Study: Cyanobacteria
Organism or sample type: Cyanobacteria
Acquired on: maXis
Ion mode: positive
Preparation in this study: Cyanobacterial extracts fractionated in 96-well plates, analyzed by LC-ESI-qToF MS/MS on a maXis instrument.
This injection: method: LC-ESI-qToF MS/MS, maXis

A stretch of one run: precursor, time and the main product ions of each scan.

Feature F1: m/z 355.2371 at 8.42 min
# Product m/z;int
99.0594;0.42
100.0463;0.38
117.0881;0.40
124.0161;0.37
135.1385;0.32
142.0920;0.35
150.0914;0.42
151.0584;0.36
151.1538;0.45
171.1134;0.35
173.8892;0.39
177.1213;0.40
187.0622;0.36
211.1321;0.32
218.1555;0.36
247.1665;0.31
262.0320;0.33
273.1056;0.34
276.9306;0.40
292.2445;0.33
295.2802;0.38
310.9077;0.32
313.2420;0.40
325.2109;0.54
331.2979;0.33
335.3029;0.32
336.2486;0.67
337.2809;0.37
338.3416;0.33
342.9364;0.33
353.2281;0.32
353.2656;1.00
353.2954;0.36
353.3236;0.31

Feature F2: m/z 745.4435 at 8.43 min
# Product m/z;int
132.9864;0.08
139.1093;0.09
163.1107;0.10
168.9932;0.09
200.1518;0.09
227.0626;0.07
245.0748;0.08
273.0274;0.22
274.0374;0.08
295.0784;0.08
296.8724;0.11
321.0849;0.08
321.2347;0.16
349.2693;0.07
351.3008;0.07
355.2271;1.00
356.2308;0.26
357.2069;0.19
358.2062;0.11
369.2376;0.08
383.2920;0.07
394.0534;0.07
395.2157;0.07
405.2202;0.08
409.2401;0.09
413.1847;0.58
413.2670;0.14
414.1921;0.17
414.2664;0.14
419.2728;0.09
444.2041;0.07
549.8922;0.09
554.3203;0.08
660.4300;0.09
689.4166;0.07
743.4088;0.08

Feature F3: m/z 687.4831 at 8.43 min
# Product m/z;int
123.0429;0.05
129.9857;0.04
136.1189;0.04
148.0504;0.04
178.1558;0.05
221.1166;0.04
226.9545;0.07
229.0370;0.05
242.9174;0.04
256.1859;0.04
265.9670;0.06
277.1128;0.04
288.9167;0.04
293.1672;0.04
301.1740;0.04
332.8550;0.05
345.2362;0.14
346.2426;0.07
347.2506;0.07
348.2637;0.04
349.2300;0.04
355.2273;1.00
356.2323;0.25
357.2053;0.09
358.2043;0.11
359.2716;0.05
408.3388;0.05
413.1787;0.04
435.3028;0.04
583.3800;0.04
631.3707;0.04
641.2952;0.04
642.3741;0.04
652.3286;0.04
683.4189;0.04
684.4355;0.05

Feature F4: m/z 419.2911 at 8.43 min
# Product m/z;int
63.9411;0.66
135.0807;0.81
183.9529;0.82
194.0529;0.68
205.0264;0.85
233.1877;0.56
238.1091;0.61
269.1994;0.61
287.2751;0.58
300.2181;0.68
304.1514;1.00
314.2113;0.85
334.3634;0.77
349.1891;0.79
355.2191;0.69
363.2204;0.81
380.3018;0.74
416.3156;0.74
416.7786;0.73

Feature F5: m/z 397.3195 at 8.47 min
# Product m/z;int
97.0667;0.27
109.0651;0.28
109.0981;0.26
119.0878;0.37
123.0769;0.38
131.1022;0.29
149.0620;0.30
187.1408;0.37
191.1036;0.26
192.1807;0.34
193.1199;0.25
201.1639;0.26
203.1814;0.25
211.1640;0.35
213.1263;0.26
217.1662;0.25
241.1621;0.33
245.0904;0.31
264.1528;0.26
267.1107;0.29
270.9067;0.26
271.2508;0.25
305.2113;1.00
307.2064;0.27
313.2527;0.26
329.1838;0.26
332.2455;0.27
351.2487;0.32
353.8681;0.36
355.1833;0.33
359.3849;0.29
373.0255;0.25
379.2999;0.45
381.3106;0.26
382.2954;0.37
395.2114;0.33

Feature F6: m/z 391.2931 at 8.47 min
# Product m/z;int
119.0125;0.06
149.0199;0.10
149.0887;0.05
154.0720;0.04
167.0354;0.06
175.0142;0.05
184.1284;0.04
199.1199;0.05
201.1285;0.06
215.0277;0.05
229.0220;0.05
231.0655;0.06
233.0298;0.05
233.1878;0.06
251.0460;1.00
252.0506;0.12
253.0582;0.04
269.0560;0.05
279.1573;0.04
281.2292;0.05
283.1582;0.06
303.2498;0.05
303.2741;0.06
308.2641;0.06
317.2458;0.04
325.1666;0.05
327.2297;0.04
335.1245;0.04
347.1692;0.05
352.2975;0.05
363.2661;0.04
372.3532;0.05
389.2017;0.09

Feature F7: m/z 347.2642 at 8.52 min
# Product m/z;int
119.0864;0.47
135.1225;0.44
151.0806;0.50
151.1491;0.35
179.0868;0.54
185.1155;0.32
190.1612;0.33
210.9358;0.42
211.0022;0.35
225.1566;0.30
235.0759;0.40
238.1738;0.39
258.2544;0.45
281.9006;0.35
285.2417;0.30
288.9139;0.41
299.9426;0.45
303.2292;0.32
307.1961;0.40
313.2528;0.33
313.2916;0.40
315.1436;0.38
322.7097;0.40
325.3032;0.50
327.2731;0.32
329.3248;0.32
331.2546;0.34
331.3104;0.31
337.2630;0.44
345.1108;0.56
345.1559;1.00
345.2362;0.76

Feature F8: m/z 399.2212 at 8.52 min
# Product m/z;int
100.0782;0.83
105.0682;0.77
166.1442;1.00
172.1173;0.57
187.1082;0.72
190.0816;0.77
225.1417;0.78
238.2230;0.63
283.2655;0.77
305.2007;0.65
305.6703;0.75
322.8098;0.62
330.9193;0.63
356.2081;0.63
357.2041;0.57
358.1488;0.75
359.2036;0.45
365.1538;0.80
376.6629;0.66
377.1033;0.62
377.1574;0.80
397.1491;0.80
397.2814;0.71

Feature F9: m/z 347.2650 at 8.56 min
# Product m/z;int
111.1111;0.53
113.9164;0.54
132.9865;0.47
133.1012;0.58
158.9641;0.57
163.1133;0.55
175.1064;0.46
183.1172;0.50
191.9242;0.72
195.0995;0.51
195.1801;0.61
199.0694;0.71
202.0681;0.46
203.9963;0.54
227.2066;0.58
232.9721;0.49
240.1926;0.58
265.1499;0.67
283.1749;0.46
284.1771;0.59
300.9634;0.54
303.8219;0.51
311.3254;0.47
312.3059;0.47
328.2003;0.51
329.2715;0.47
345.0773;0.57
345.1882;0.57
345.2369;1.00
345.2822;0.46

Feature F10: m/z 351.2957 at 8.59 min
# Product m/z;int
113.1298;0.10
135.1316;0.14
147.0835;0.11
151.1117;0.10
153.0905;0.11
155.0716;0.10
175.1459;0.14
179.1453;0.11
199.1705;0.17
215.1298;0.10
224.2049;0.12
237.2164;0.10
241.2138;0.13
255.2324;0.15
263.0800;0.11
275.1651;0.11
284.2140;0.11
288.9306;0.10
295.1504;0.11
299.1778;0.14
309.1313;0.11
309.3167;0.10
311.1534;0.19
311.2945;0.32
318.1676;0.13
331.2993;0.13
332.0641;0.10
333.2781;0.70
336.2460;0.18
345.3029;0.12
347.2556;0.11
348.2616;0.22
349.1315;0.15
349.1833;1.00
349.2694;0.18
349.3106;0.11

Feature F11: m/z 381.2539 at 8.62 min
# Product m/z;int
129.0730;0.66
144.0893;0.64
149.0231;0.64
151.1417;0.55
163.1489;0.62
179.1054;0.66
179.1454;0.80
181.0629;0.80
205.1605;0.61
215.0511;0.72
225.0759;0.56
235.1277;0.69
240.0971;0.87
247.2449;0.70
249.1165;0.62
273.2604;0.55
298.1752;0.59
301.2156;0.72
302.2195;0.81
308.1349;0.80
309.9331;0.58
315.1505;0.58
319.2370;0.55
325.1954;0.61
329.1874;1.00
379.1115;0.73
379.2432;0.64
379.2828;0.78

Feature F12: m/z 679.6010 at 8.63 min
# Product m/z;int
107.1035;0.02
109.1085;0.02
135.0484;0.03
211.1091;0.02
220.0881;0.02
223.0993;0.02
247.2042;0.02
263.1608;0.02
294.8291;0.03
301.2156;0.02
319.3046;0.03
325.2047;0.02
329.2188;0.03
339.2796;0.02
340.0461;0.03
348.2804;0.03
349.0926;0.02
351.2880;1.00
351.9130;0.03
352.2913;0.28
353.2891;0.04
355.2546;0.02
358.7930;0.02
367.2978;0.02
373.2754;0.04
408.7494;0.03
472.9234;0.02
509.2997;0.02
533.3221;0.02
538.4217;0.03
579.4235;0.03
613.3399;0.02
615.2268;0.03
633.3679;0.02
677.4179;0.03
677.5497;0.03

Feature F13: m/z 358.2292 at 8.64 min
# Product m/z;int
73.9003;0.09
115.0556;0.08
129.0655;0.08
132.0952;0.09
136.0237;0.07
140.0556;0.08
149.1348;0.08
152.0521;0.19
154.0646;0.07
163.0777;0.09
164.0517;0.12
167.1435;0.09
170.1101;0.08
173.1330;0.14
174.1386;0.09
178.0704;0.17
179.0757;0.11
179.1293;0.07
211.0599;0.07
218.0964;0.16
234.1339;0.07
247.2417;0.12
258.1284;0.26
265.2538;0.48
266.2587;0.16
272.1501;0.07
272.2480;0.07
284.1465;0.08
285.1508;0.08
288.9178;0.08
300.1699;0.09
315.1528;0.08
320.2938;0.07
326.1934;1.00
327.1968;0.21
335.8499;0.08

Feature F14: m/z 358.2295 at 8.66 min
# Product m/z;int
45.0657;0.12
57.0256;0.12
97.0128;0.13
99.0238;0.10
126.9340;0.13
140.0851;0.10
146.1051;0.09
146.1227;0.13
148.0892;0.11
152.0543;0.40
153.0560;0.14
159.1147;0.11
164.0525;0.21
168.0915;0.11
173.1332;0.10
178.0650;0.20
179.0724;0.21
180.0787;0.11
182.1006;0.13
189.1716;0.12
203.1444;0.10
212.1570;0.10
213.1902;0.10
218.0990;0.10
220.9326;0.16
245.0249;0.10
245.1166;0.13
256.1236;0.11
258.1339;0.35
260.1462;0.14
265.2518;0.23
271.1294;0.10
272.1436;0.14
310.1081;0.10
326.1937;1.00
327.1983;0.23

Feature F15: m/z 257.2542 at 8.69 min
# Product m/z;int
92.9971;0.24
95.0859;0.46
103.0748;0.49
109.1017;0.36
111.0775;0.24
113.0980;0.24
117.0931;0.27
121.1017;0.27
131.1101;0.23
135.1119;0.47
145.1205;0.25
149.1422;0.25
153.1244;0.27
154.1288;0.26
157.9745;0.45
159.1385;0.74
160.0775;0.25
167.1434;0.31
168.1431;0.23
173.1557;0.64
181.0253;0.32
181.1657;0.23
187.1658;1.00
191.1585;0.40
195.1797;0.28
196.2323;0.24
201.1876;0.79
202.1387;0.24
215.2011;0.25
216.1086;0.27
220.2239;0.26
237.2286;0.34
239.2333;0.38

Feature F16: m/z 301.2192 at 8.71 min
# Product m/z;int
95.0813;0.06
103.0719;0.08
108.8445;0.11
109.1001;0.06
111.1152;0.06
117.0859;0.06
125.1310;0.06
135.1153;0.14
137.1329;0.12
150.1327;0.06
152.1511;0.07
153.1223;0.06
156.1737;0.06
177.1595;0.07
185.1585;0.09
190.1362;0.06
191.1808;0.07
219.2183;0.21
220.2174;0.12
222.2311;0.07
237.2224;0.08
238.2256;0.06
239.2347;0.34
240.2431;0.17
241.2442;0.13
245.0777;0.07
247.1694;0.06
257.2451;0.07
258.2490;1.00
259.2511;0.12
260.1506;0.06
276.2621;0.06
283.2656;0.12
284.2673;0.08
299.1223;0.07
299.1963;0.06

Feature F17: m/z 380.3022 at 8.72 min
# Product m/z;int
105.0701;0.40
149.0958;0.58
165.0837;0.41
172.1196;0.39
175.1430;0.43
189.0921;0.49
195.1020;0.36
196.0538;0.44
211.1753;0.37
237.0997;0.48
265.2144;0.38
277.1721;0.37
283.2549;0.38
293.1670;0.39
295.1916;0.93
295.2252;0.45
298.2247;0.44
301.1461;0.41
302.1484;0.40
302.2133;0.82
305.2454;0.41
313.2081;1.00
314.2110;0.38
318.2666;0.41
319.2543;0.37
319.2863;0.47
323.2607;0.46
331.2127;0.39
332.1326;0.41
333.2506;0.41
335.2516;0.47
338.3121;0.42
342.2326;0.43
355.8057;0.44
360.2511;0.55
361.3527;0.42

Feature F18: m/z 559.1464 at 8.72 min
# Product m/z;int
143.0828;0.04
147.0688;0.04
149.0423;0.04
150.0498;0.05
196.9745;0.04
207.0384;0.05
209.0292;0.04
211.0915;0.04
223.0595;0.06
225.0645;0.04
231.9887;0.04
268.9929;0.04
282.0496;0.05
283.0431;0.06
287.0070;0.04
299.0602;0.04
301.2114;1.00
302.2113;0.10
307.2444;0.05
317.1280;0.04
336.2289;0.04
355.0682;0.07
356.0673;0.06
357.0712;0.07
371.1025;0.09
372.0991;0.13
373.0997;0.19
397.2594;0.04
413.2027;0.04
417.3879;0.04
429.2163;0.07
459.9092;0.05
460.1867;0.05
496.1975;0.05
556.3336;0.04
557.3420;0.05

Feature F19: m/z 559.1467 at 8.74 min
# Product m/z;int
207.0493;0.04
223.0649;0.15
224.0635;0.11
225.0584;0.16
227.0512;0.05
268.0006;0.05
269.9966;0.06
286.0061;0.07
297.0788;0.06
299.0735;0.05
300.0722;0.06
301.0600;0.05
301.2112;1.00
302.2133;0.22
303.2142;0.06
308.1555;0.04
355.0716;0.08
356.0699;0.05
357.0665;0.11
358.0664;0.10
371.0997;0.16
372.1002;0.28
372.1478;0.04
373.0979;0.50
374.0962;0.20
375.1059;0.06
424.6686;0.04
448.1134;0.05
505.0902;0.05
557.3312;0.05

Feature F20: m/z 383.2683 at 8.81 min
# Product m/z;int
91.0500;0.54
109.1023;0.62
147.1197;0.51
156.0669;0.55
164.1188;0.52
165.1069;0.47
175.1254;0.52
185.0585;0.46
194.1500;0.62
196.1377;0.51
197.0641;0.46
203.1487;0.58
212.1484;0.56
228.0833;0.48
229.1967;0.73
234.9018;0.47
276.2191;0.51
297.1923;0.51
297.2567;0.48
306.7496;0.44
310.2689;1.00
313.2773;0.47
315.2705;0.54
316.7812;0.51
320.2796;0.49
321.2526;0.47
331.7765;0.50
335.2556;0.49
340.7914;0.65
342.2661;0.46
347.2841;0.45
349.2905;0.47
351.2534;0.88
351.2822;0.45
376.2533;0.46
381.2399;0.65

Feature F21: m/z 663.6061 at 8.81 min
# Product m/z;int
303.2634;0.03
333.2442;0.03
335.2919;1.00
336.2946;0.21
351.2871;0.52
352.2906;0.13
353.2910;0.02
487.4239;0.02

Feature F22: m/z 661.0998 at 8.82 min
# Product m/z;int
335.2925;1.00
336.2963;0.18
351.2869;0.57
352.2894;0.11

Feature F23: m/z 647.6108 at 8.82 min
# Product m/z;int
93.1258;0.06
120.0569;0.06
139.9815;0.05
144.0940;0.06
163.1412;0.06
167.1049;0.07
171.1239;0.07
211.0483;0.06
245.1558;0.06
255.1264;0.06
277.1416;0.09
279.1772;0.05
283.1548;0.05
293.2014;0.06
293.2783;0.09
303.2729;0.06
314.2043;0.05
319.2085;0.06
329.2126;0.06
335.1901;0.06
335.2919;1.00
335.3314;0.12
336.2943;0.39
341.1882;0.07
349.2008;0.05
351.2897;0.06
363.1764;0.07
386.2149;0.06
415.3945;0.06
449.2137;0.06
475.9445;0.07
479.3151;0.08
496.2757;0.06
547.1983;0.06
559.3564;0.06
578.3681;0.06

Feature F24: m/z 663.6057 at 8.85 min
# Product m/z;int
123.1171;0.03
137.1308;0.03
141.0668;0.03
163.1460;0.03
180.9024;0.03
185.1345;0.04
193.2002;0.03
210.1476;0.04
223.0979;0.03
268.1690;0.03
293.2837;0.08
303.2638;0.05
311.3011;0.04
321.2707;0.03
325.1920;0.03
327.1903;0.03
331.2090;0.03
332.2130;0.04
333.2497;0.05
333.2783;0.05
334.2791;0.06
335.2917;1.00
336.2935;0.22
337.3010;0.06
339.2593;0.04
341.2216;0.03
348.7805;0.04
351.2875;0.45
352.2898;0.21
369.2666;0.04
369.3145;0.03
381.2963;0.05
387.2845;0.04
485.2372;0.03
661.3571;0.04
661.5636;0.05

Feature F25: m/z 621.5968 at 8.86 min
# Product m/z;int
110.1015;0.08
115.0749;0.09
129.1341;0.09
135.1171;0.11
139.1306;0.08
141.1613;0.08
147.0425;0.09
149.1325;0.12
169.9856;0.07
173.0767;0.08
193.1982;0.07
205.0921;0.09
212.1311;0.07
226.9557;0.08
245.1154;0.07
263.1286;0.08
275.2651;0.13
293.2841;1.00
294.2843;0.44
301.2835;0.09
306.2898;0.08
309.2788;0.13
311.2938;0.11
327.2890;0.16
328.2891;0.07
329.3150;0.09
336.1783;0.07
345.2253;0.07
353.2995;0.11
463.3434;0.08
528.5396;0.07
603.5679;0.07
619.1022;0.09
619.4503;0.11
620.0943;0.11
621.5911;0.07

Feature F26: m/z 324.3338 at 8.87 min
# Product m/z;int
97.1044;0.52
109.0961;0.47
125.0933;0.62
125.1334;0.62
130.9633;0.47
141.1684;0.43
143.1044;0.48
149.0620;0.90
149.1616;0.43
151.1433;0.96
179.1720;0.65
181.1513;0.44
181.1995;0.43
184.1744;0.43
185.1480;0.47
195.1746;0.48
199.1706;0.49
205.2010;0.65
207.0977;0.47
227.2157;0.49
237.0388;0.62
237.2196;0.49
254.2480;0.50
259.8558;0.58
265.2529;1.00
266.2510;0.52
275.1157;0.51
277.1593;0.51
282.2348;0.53
283.2621;0.45
284.3275;0.87
285.2450;0.48
291.2692;0.51
295.1470;0.48
322.2165;0.50
322.3107;0.53

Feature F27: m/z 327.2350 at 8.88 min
# Product m/z;int
97.1044;0.20
115.0749;0.16
118.9844;0.19
121.0621;0.15
121.1032;0.45
161.0915;0.18
177.1559;0.14
179.1721;0.14
181.1567;0.17
186.1540;0.15
192.1808;0.14
196.9832;0.15
200.1717;0.17
201.0342;0.14
209.1850;0.14
213.1642;0.14
228.1977;0.14
249.2454;0.19
251.1309;0.17
265.2527;0.22
271.1264;0.18
283.2616;0.21
284.2901;0.18
285.2182;0.18
285.2716;0.16
285.3055;0.25
286.2835;0.22
290.2038;0.14
307.2592;0.17
309.1104;0.15
309.2558;0.16
312.2955;0.14
324.3268;0.55
325.2083;0.17
325.2734;0.19
325.3313;1.00

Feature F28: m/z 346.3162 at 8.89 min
# Product m/z;int
105.0723;0.71
107.0851;0.85
126.1439;0.87
132.0907;0.77
140.0994;1.00
147.0739;0.81
149.0231;0.71
153.0241;0.85
164.0730;0.87
217.0754;0.90
241.1190;0.87
243.1193;0.75
269.1867;0.67
277.3217;0.69
285.2044;0.98
303.2777;0.85
305.2480;0.48
306.2272;0.73
306.2899;0.79
309.3064;0.81
311.1887;0.69
323.9801;0.67
325.2617;0.90
327.1939;0.83
334.2582;0.96
334.7569;0.87
340.2317;0.90
343.2681;0.83

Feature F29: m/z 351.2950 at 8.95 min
# Product m/z;int
100.0742;0.07
126.1372;0.08
131.0908;0.05
137.1339;0.07
147.0835;0.06
149.0936;0.06
173.1343;0.06
183.0284;0.06
207.1721;0.07
215.9830;0.05
217.1533;0.05
226.9504;0.07
237.1062;0.06
241.1591;0.05
253.0962;0.07
267.2413;0.07
277.2128;0.06
288.8560;0.07
291.7890;0.07
295.1839;0.05
295.2804;0.05
302.2570;0.10
303.2646;0.22
310.3256;0.06
311.2307;0.06
311.3361;0.05
314.1233;0.10
319.1944;0.07
321.8808;0.06
329.1333;0.06
331.1618;0.06
331.2971;0.09
348.9848;0.11
349.1848;1.00
349.2728;0.78
349.3381;0.08

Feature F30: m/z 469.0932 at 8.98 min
# Product m/z;int
107.0851;0.08
143.9939;0.10
149.0329;0.09
158.9643;0.07
168.0763;0.09
175.0671;0.08
177.1163;0.07
202.1617;0.07
203.1111;0.10
203.1816;0.08
207.0320;0.08
225.0642;0.06
265.9572;0.08
281.1695;0.08
297.0306;0.07
307.0672;0.07
360.2645;0.07
371.7778;0.06
381.1954;0.07
387.2064;0.07
395.3152;0.06
406.2776;0.06
415.2449;0.09
427.3516;0.06
431.2771;0.06
432.8904;0.08
436.2299;0.06
447.2635;0.08
466.5327;1.00
467.2321;0.08
467.2713;0.19
467.3002;0.11
467.5372;0.77

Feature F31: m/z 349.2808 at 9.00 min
# Product m/z;int
121.1016;0.39
123.0453;0.68
149.1302;0.44
158.1050;0.44
160.1274;0.56
173.1503;0.48
175.1435;0.40
177.1694;0.57
183.1741;0.51
188.9641;0.39
194.1614;0.43
198.0154;0.41
202.1618;0.45
203.1477;0.54
207.1765;0.50
220.9247;0.46
232.0076;0.44
237.0207;0.39
255.2350;0.48
275.2184;0.50
286.3185;0.39
302.2587;0.73
303.2261;0.40
303.2687;0.87
304.2631;0.72
305.2439;1.00
334.2622;0.47
335.2854;0.44
341.3028;0.45
341.8545;0.47
347.1275;0.45
347.1659;0.61
347.2274;0.48
347.2534;0.71
347.2940;0.89

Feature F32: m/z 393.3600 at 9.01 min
# Product m/z;int
95.0854;0.52
123.1204;0.62
128.0601;0.81
145.0993;0.59
149.0195;0.64
149.1302;1.00
177.1641;0.67
205.1922;0.80
252.1666;0.54
275.1193;0.54
277.0404;0.57
291.1134;0.58
323.2645;0.55
334.2368;0.72
334.3095;0.67
335.2417;0.78
351.2783;0.59
353.1129;0.61
366.9247;0.62
389.1357;0.88
391.2720;0.58

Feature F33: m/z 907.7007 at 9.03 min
# Product m/z;int
201.0512;0.05
239.9895;0.05
242.9210;0.05
253.1566;0.05
265.9739;0.05
280.1693;0.05
299.2126;0.07
321.2167;0.08
322.2219;0.09
340.2336;0.05
362.9177;0.07
379.2514;0.08
389.2459;0.07
405.2759;0.32
405.3811;0.05
406.2790;0.20
407.2770;0.05
423.2816;0.07
423.3354;0.05
424.2824;0.07
432.2993;0.05
437.1906;0.05
443.8191;0.05
447.3217;0.05
463.2967;0.07
465.3332;1.00
466.3340;0.37
466.5305;0.08
466.6609;0.05
467.3273;0.06
471.3368;0.11
483.3423;0.41
484.3408;0.09
506.3562;0.05
614.1839;0.05
668.3201;0.05

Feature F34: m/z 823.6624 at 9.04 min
# Product m/z;int
95.0505;0.08
109.0629;0.07
143.0998;0.07
153.1744;0.07
164.1139;0.07
171.0044;0.07
187.0703;0.06
260.1320;0.06
282.8271;0.07
307.1300;0.10
347.2401;0.08
357.2646;0.08
373.2758;0.06
379.9028;0.09
381.2980;1.00
382.3054;0.27
383.2164;0.08
383.2981;0.06
385.2473;0.07
394.1924;0.07
405.2794;0.10
423.3433;0.32
425.3424;0.07
427.2324;0.08
449.3155;0.08
455.2788;0.07
461.2338;0.07
494.0932;0.07
563.4245;0.08
565.3535;0.07
589.3293;0.07
627.2382;0.07
732.4670;0.07
765.3756;0.07
785.5526;0.07
821.6266;0.09

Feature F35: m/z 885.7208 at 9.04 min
# Product m/z;int
109.1024;0.07
133.0991;0.07
171.0122;0.09
176.0084;0.08
202.1702;0.09
207.0635;0.08
226.9506;0.07
264.1337;0.08
270.9750;0.08
273.2245;0.07
282.1982;0.08
313.0629;0.08
313.2566;0.07
354.7938;0.07
363.0845;0.07
363.2438;0.07
375.1545;0.08
383.2950;0.18
435.2413;0.08
436.8828;0.07
441.2919;0.10
443.3515;1.00
443.4041;0.07
444.3511;0.30
445.3282;0.06
446.3129;0.08
449.3366;0.07
463.2067;0.09
465.3206;0.07
483.3378;0.07
487.3264;0.07
555.2916;0.07
711.9578;0.08
715.2643;0.07
841.4647;0.07
881.6240;0.09

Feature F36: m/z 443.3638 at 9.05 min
# Product m/z;int
97.0639;0.15
98.0676;0.11
105.0684;0.13
109.0641;0.45
121.0986;0.09
131.0870;0.08
135.1161;0.10
137.1318;0.13
145.1003;0.12
147.1159;0.13
149.1320;0.12
159.1207;0.08
161.1330;0.14
177.1653;0.11
187.1496;0.08
203.1770;0.13
229.1573;0.08
253.1938;0.10
271.2046;0.15
273.2239;0.15
283.2389;0.08
287.2516;0.08
299.2363;0.11
309.2239;0.08
311.2356;0.08
327.2615;0.09
365.2847;0.18
366.2884;0.10
383.2920;1.00
384.2979;0.29
385.3058;0.08
409.3458;0.15
410.3535;0.18
441.2997;0.34
441.3644;0.18
441.7660;0.08

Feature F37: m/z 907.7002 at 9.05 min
# Product m/z;int
124.0893;0.09
201.1018;0.09
221.0486;0.09
226.9531;0.09
247.1134;0.07
247.1416;0.09
254.1515;0.07
273.1682;0.08
280.1756;0.10
293.1844;0.08
298.9196;0.07
307.6949;0.07
321.2177;0.09
336.9924;0.09
345.2030;0.08
349.2455;0.11
351.2589;0.13
380.2281;0.07
394.2827;0.10
405.2771;0.49
406.2778;0.24
423.3312;0.09
465.3316;1.00
466.3346;0.32
467.3370;0.11
467.5439;0.14
468.3384;0.07
469.9247;0.08
483.3444;0.45
484.3428;0.09
498.9304;0.09
517.3793;0.08
566.9532;0.07
747.4338;0.08
771.7578;0.09
861.5734;0.07

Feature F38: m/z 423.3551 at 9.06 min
# Product m/z;int
107.0850;0.24
131.0829;0.28
163.1463;0.30
173.1290;0.27
177.1320;0.27
203.1757;0.26
211.0541;0.31
227.1736;0.30
229.1967;0.24
259.0607;0.32
261.0858;0.32
269.2323;0.31
270.0591;0.27
271.1656;0.21
271.2475;0.39
281.2226;0.21
288.9303;0.24
291.3064;0.28
297.2704;0.27
311.0902;0.22
324.2558;0.23
330.2678;0.34
343.0950;0.28
349.1818;0.26
352.1108;0.38
353.2843;0.25
355.9751;0.22
357.9302;0.36
370.2455;0.25
371.0832;0.21
381.1173;0.27
406.3548;0.28
407.3645;0.38
407.8123;0.27
408.3712;0.23
421.2305;1.00

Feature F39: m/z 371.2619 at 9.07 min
# Product m/z;int
101.0001;0.18
123.1114;0.19
131.0840;0.16
136.1097;0.21
147.9852;0.20
150.1842;0.17
205.0010;0.17
243.8491;0.20
247.1761;0.22
256.8934;0.17
257.0692;0.19
283.1040;0.22
283.1617;0.22
292.1156;0.17
293.1675;0.30
295.1608;0.16
295.1916;0.18
298.2871;0.23
299.2709;0.19
301.1432;0.18
311.0869;0.16
313.1895;0.21
314.1957;0.20
315.2248;0.15
327.2646;1.00
344.2795;0.27
346.0838;0.15
354.2764;0.17
354.3326;0.16
357.3132;0.16
368.3127;0.50
368.4345;0.46
369.1951;0.18
369.2286;0.18
369.2969;0.30
369.4024;0.22

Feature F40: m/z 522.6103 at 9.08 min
# Product m/z;int
147.1246;0.61
164.0832;0.61
177.1586;0.45
183.1065;0.48
194.1279;0.52
221.1345;0.53
227.9513;0.51
262.0741;0.45
265.1598;0.58
270.3185;1.00
291.1877;0.58
327.2587;0.66
343.1911;0.47
371.2483;0.45
380.2245;0.45
405.8297;0.48
437.2610;0.51
441.3696;0.47
443.3745;0.61
447.2716;0.49
454.2557;0.45
481.3785;0.47
482.3832;0.57
483.3497;0.84
498.2281;0.52
506.5294;0.45
519.3111;0.90
520.3844;0.66
520.5759;0.45
